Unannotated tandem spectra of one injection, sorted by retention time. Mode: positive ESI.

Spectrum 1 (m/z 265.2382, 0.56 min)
132.0993 100
86.0929 44
137.0442 39
136.0609 27
135.0267 18
119.0354 17
152.0540 15
109.0453 14
87.0948 12
122.0931 12
112.1257 10
133.1033 9
135.8350 8
162.9981 8
110.0326 8
132.1212 8
149.0296 8
84.0765 8
108.0769 6
120.0780 5

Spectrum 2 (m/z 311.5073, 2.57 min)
180.0876 100
176.1226 28
231.1191 13
240.1215 13
192.0809 13
110.0695 13
216.1485 11
268.1145 11
140.1055 11
268.1373 11
130.0590 10
222.1073 10
179.0253 10
249.0938 10
84.0750 10
105.0327 10
177.0466 10
169.1046 10
189.1249 10
122.0803 9
203.9712 9
238.1646 9

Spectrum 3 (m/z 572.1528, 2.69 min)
152.0558 100
153.0576 16
207.0756 10
81.0292 9
215.1354 8
244.1273 8
189.0891 6
136.0618 6
164.0784 6
143.1027 5
152.0818 5
231.1567 5
534.2610 5
111.0727 5
526.1957 5
355.1880 5
76.0450 4
264.0904 4
315.1196 4
330.0643 4
455.1884 4
112.0515 4

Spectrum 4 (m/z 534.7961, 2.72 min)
155.0789 100
349.1861 35
409.2349 34
112.0487 30
127.0857 29
360.7104 29
457.7602 25
533.2358 23
129.9908 21
252.1354 20
477.2800 18
215.1440 16
435.2278 16
114.0523 16
141.1024 16
152.0526 16
370.2098 16
113.0820 15
205.0967 15
505.2682 15
349.2183 14
167.1120 14

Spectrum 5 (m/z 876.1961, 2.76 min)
152.0547 100
161.0579 47
305.0525 39
627.1120 29
153.0532 22
689.6592 17
144.0662 17
289.0807 16
301.8838 16
205.0913 15
629.1200 14
306.0531 14
81.0321 13
204.0876 13
207.1061 13
323.0693 13
515.2424 13
518.1598 13
232.1005 13
546.1577 13
207.0718 13
584.0752 13

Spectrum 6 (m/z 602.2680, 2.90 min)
358.1968 100
183.1490 54
211.1435 48
217.0757 29
340.1948 22
245.0751 22
244.1312 19
359.2109 19
261.1404 18
143.0835 17
342.1241 17
411.1562 16
599.3859 15
186.0699 15
274.0776 14
410.2095 14
127.0386 14
84.0787 13
200.9867 13
290.1528 13
173.0922 13
240.1397 13

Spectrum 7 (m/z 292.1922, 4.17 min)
202.1053 100
123.1144 71
145.0480 44
245.1469 34
227.1340 32
156.1004 23
184.0524 23
95.0844 21
203.1109 21
169.0951 21
189.0892 21
191.0322 21
163.1094 21
84.0764 20
143.0668 20
216.1229 20
234.1824 19
102.0862 19
159.0675 19
111.8550 18
177.0623 18
88.0495 18

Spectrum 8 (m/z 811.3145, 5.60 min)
425.1370 100
426.1400 26
427.1368 13
184.0709 10
409.1599 8
472.9029 6
334.0125 5
425.0740 5
361.8046 5
546.0742 4
461.4868 4
769.1678 4

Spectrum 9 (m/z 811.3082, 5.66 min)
425.1364 100
426.1399 28
427.1392 12

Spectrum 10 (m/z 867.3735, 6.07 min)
453.1691 100
454.1716 23
455.1689 13

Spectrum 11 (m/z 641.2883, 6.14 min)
367.1480 100
300.1122 85
434.1866 51
434.6899 28
233.0735 25
119.0839 18
301.1152 12
166.0356 9
438.1963 8
435.1894 8
471.1776 8
443.1948 7
144.0195 7
360.2819 7
230.2474 7
368.1996 7
369.1411 7
228.8800 6
175.0396 6
245.0360 6
227.2139 6
257.0849 6

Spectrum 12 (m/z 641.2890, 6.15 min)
367.1477 100
300.1133 62
437.1971 53
233.0741 48
434.6843 24
367.6559 24
435.1934 22
434.1871 21
230.1401 21
227.1703 20
224.1143 17
119.0822 17
294.1246 16
302.1114 15
272.0934 15
368.6583 14
376.1488 14
245.0980 14
431.2474 13
120.0874 13
368.1496 13
495.2634 13

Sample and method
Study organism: Homo sapiens
MS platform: maXis
Preparation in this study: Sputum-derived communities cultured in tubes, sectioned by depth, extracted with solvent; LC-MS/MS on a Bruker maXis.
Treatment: tobramycin
Material: sputum culture section
Study: 3D WinCF Tubes
Accession: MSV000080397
